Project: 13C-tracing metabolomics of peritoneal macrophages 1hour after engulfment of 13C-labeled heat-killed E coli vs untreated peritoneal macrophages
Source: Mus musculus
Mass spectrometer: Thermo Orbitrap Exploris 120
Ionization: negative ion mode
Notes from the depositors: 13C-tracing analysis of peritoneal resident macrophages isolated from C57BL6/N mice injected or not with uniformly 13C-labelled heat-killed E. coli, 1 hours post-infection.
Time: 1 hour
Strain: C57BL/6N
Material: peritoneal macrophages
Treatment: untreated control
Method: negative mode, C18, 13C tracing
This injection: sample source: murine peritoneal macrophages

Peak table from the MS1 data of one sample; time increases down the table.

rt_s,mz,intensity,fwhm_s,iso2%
196,761.561,9.2e4,8,-
196,111.045,8.4e4,4,-
196,185.155,8.7e4,4,-
196,411.348,8.7e4,6,-
196,669.458,1.2e5,2,-
196,365.280,1.1e5,5,-
196,779.572,1.0e5,2,-
196,342.199,8.7e4,1,-
197,332.676,8.9e4,6,-
197,255.124,8.8e4,2,-
197,183.066,8.8e4,1,-
197,147.019,8.3e4,3,-
197,79.957,8.2e4,1,-
197,791.564,1.5e5,18,-
197,731.436,1.1e5,1,-
197,409.163,1.0e5,15,-
198,593.373,7.2e5,34,-
198,705.571,4.2e5,50,-
198,656.459,1.5e5,36,-
198,341.137,1.3e5,22,-
198,257.176,1.1e5,6,-
198,135.042,9.3e4,5,-
198,213.113,8.9e4,6,-
198,130.059,8.5e4,4,-
198,468.290,9.2e4,7,-
198,687.578,8.9e4,7,-
198,820.601,8.5e4,6,-
198,285.134,9.2e4,5,-
198,365.137,9.0e4,2,-
198,79.957,8.9e4,2,-
198,395.293,8.6e4,8,-
198,185.046,8.3e4,2,-
198,794.570,8.2e4,2,-
198,307.195,1.6e5,29,-
198,343.177,9.9e4,3,-
198,294.183,9.8e4,5,-
198,561.438,9.0e4,2,-
199,240.081,9.9e4,12,-
199,417.322,7.5e5,2,-
199,138.971,9.2e4,5,-
199,305.216,9.1e4,3,-
199,283.137,8.3e4,7,-
199,702.597,5.9e5,34,-
199,393.278,4.9e5,2,52
199,136.893,8.6e4,14,-
199,97.328,1.6e5,2,-
199,213.186,1.4e5,16,-
199,597.350,1.1e5,10,-
200,83.025,5.1e5,1,-
200,393.169,9.3e4,21,-
200,174.049,8.8e4,5,-
200,137.987,8.2e4,4,-
200,288.778,3.7e5,43,-
200,155.035,8.9e4,2,-
200,599.544,7.6e5,2,-
200,365.237,2.6e5,2,-
200,743.641,1.1e5,2,-
200,79.957,1.0e5,2,-
200,507.478,8.6e4,3,-
200,192.083,8.5e4,4,-
201,429.214,1.3e5,9,-
201,196.843,1.1e5,22,-
201,160.070,1.1e5,15,-
201,762.508,9.5e4,17,-
201,450.297,8.3e4,5,-
201,189.040,9.4e4,8,-
201,235.137,8.4e4,12,-
201,389.296,2.6e5,1,-
201,706.573,1.2e5,9,-
201,369.267,9.4e4,4,-
201,80.917,8.2e5,10,-
201,389.292,3.9e5,8,-
201,768.552,1.1e5,7,-
201,331.176,8.2e4,7,-
202,329.161,8.4e4,5,-
202,294.183,1.2e5,6,-
202,355.285,9.7e4,4,-
202,779.572,9.1e4,5,-
202,342.199,8.9e4,3,-
203,495.304,2.1e5,3,-
203,178.067,1.8e5,1,-
203,759.517,9.6e4,1,-
203,596.526,9.3e4,8,-
203,140.986,8.3e4,5,-
203,459.327,2.7e5,2,-
203,389.331,1.5e5,10,-
203,451.210,8.6e4,4,-
204,359.296,1.2e5,1,-
204,295.095,1.2e5,4,-
204,366.217,1.1e5,3,-
204,278.188,9.4e4,6,-
204,295.264,5.3e5,2,-
204,97.328,1.5e5,3,-
204,187.134,9.2e4,5,-
204,768.529,8.5e4,4,-
204,677.449,9.7e4,5,-
204,339.290,9.1e4,3,-
204,289.129,9.1e4,12,-
205,389.336,8.7e4,8,-
205,365.249,1.2e5,8,-
205,369.269,1.1e5,2,-
205,79.957,9.0e4,3,-
205,197.082,8.7e4,2,-
205,183.066,8.3e4,5,-
205,293.080,1.2e5,7,-
205,328.184,1.1e5,12,-
205,558.402,1.0e5,16,-
205,793.558,8.9e4,5,-
205,603.448,1.0e5,9,-
206,212.979,1.2e5,25,-
206,185.046,1.0e5,10,-
206,192.083,9.3e4,4,-
206,514.359,9.0e4,3,-
206,248.973,1.0e5,5,-
206,681.552,9.0e4,3,-
206,116.035,8.8e4,14,-
206,118.016,2.0e5,49,-
206,305.216,1.1e5,8,-
206,365.249,1.1e5,1,-
206,759.517,1.1e5,9,-
206,337.143,9.9e4,4,-
206,134.035,9.5e4,16,-
207,79.957,9.9e4,2,-
207,126.905,9.9e4,8,-
207,342.199,9.7e4,2,-
207,569.329,4.1e5,43,-
207,130.957,1.1e5,10,-
207,269.103,8.3e4,4,-
207,155.035,8.3e4,6,-
207,767.521,8.3e4,9,-
207,137.987,1.0e5,12,-
207,369.266,9.7e4,4,-
207,302.073,9.1e4,6,-
208,185.075,1.2e5,26,-
208,79.957,1.0e5,2,-
208,95.952,9.7e4,3,-
208,130.059,8.4e4,2,-
208,287.150,8.3e4,4,-
208,301.129,8.3e4,2,-
209,313.129,8.6e4,2,-
209,371.138,8.8e4,6,-
209,271.228,8.2e4,2,-
209,423.384,1.7e5,3,-
209,314.328,1.4e5,1,-
209,585.360,1.1e5,13,-
209,381.169,1.0e5,5,-
210,80.917,8.7e5,7,-
210,459.327,3.1e5,2,-
210,295.264,2.9e5,2,-
210,730.539,8.9e4,8,-
210,309.111,1.0e5,14,-
210,294.183,8.4e4,3,-
210,239.092,8.4e4,4,-
210,97.328,1.2e5,3,-
210,155.866,1.2e5,15,-
210,794.569,1.1e5,4,-
210,249.078,9.4e4,3,-
210,820.562,9.1e4,11,-
211,679.546,7.1e5,39,-
211,389.293,3.7e5,7,-
211,153.869,1.7e5,7,-
211,403.289,1.4e5,5,-
211,764.545,1.4e5,17,-
211,175.061,9.2e4,3,-
211,315.181,8.7e4,11,-
211,78.919,8.2e5,51,-
211,411.179,9.2e4,15,-
211,836.544,1.1e5,10,-
212,779.571,9.9e4,2,-
212,738.541,9.1e4,10,-
212,804.613,9.0e4,6,-
212,369.301,1.6e5,3,-
212,279.101,1.1e5,9,-
212,276.030,8.3e4,8,-
212,173.046,8.6e5,8,-
212,239.060,1.0e5,10,-
213,844.644,1.4e5,8,-
213,868.688,1.0e5,10,-
213,155.035,8.7e4,4,-
213,793.538,1.7e5,6,-
213,97.328,1.3e5,7,-
213,766.516,1.1e5,12,-
213,365.249,9.6e4,2,-
214,290.776,1.3e5,9,-
214,468.290,1.3e5,12,-
214,369.268,9.6e4,9,-
214,842.591,8.8e4,2,-
214,345.168,8.4e4,3,-
214,794.570,8.3e4,4,-
214,444.245,1.4e5,4,-
214,688.492,9.7e4,7,-
214,523.377,1.4e5,24,-
215,467.287,4.8e5,32,-
215,214.859,1.3e5,7,-
215,161.046,1.0e5,1,-
215,295.095,1.0e5,11,-
215,317.161,1.1e5,12,-
215,762.507,9.4e4,5,-
215,80.917,7.7e5,2,-
215,119.926,5.2e5,6,-
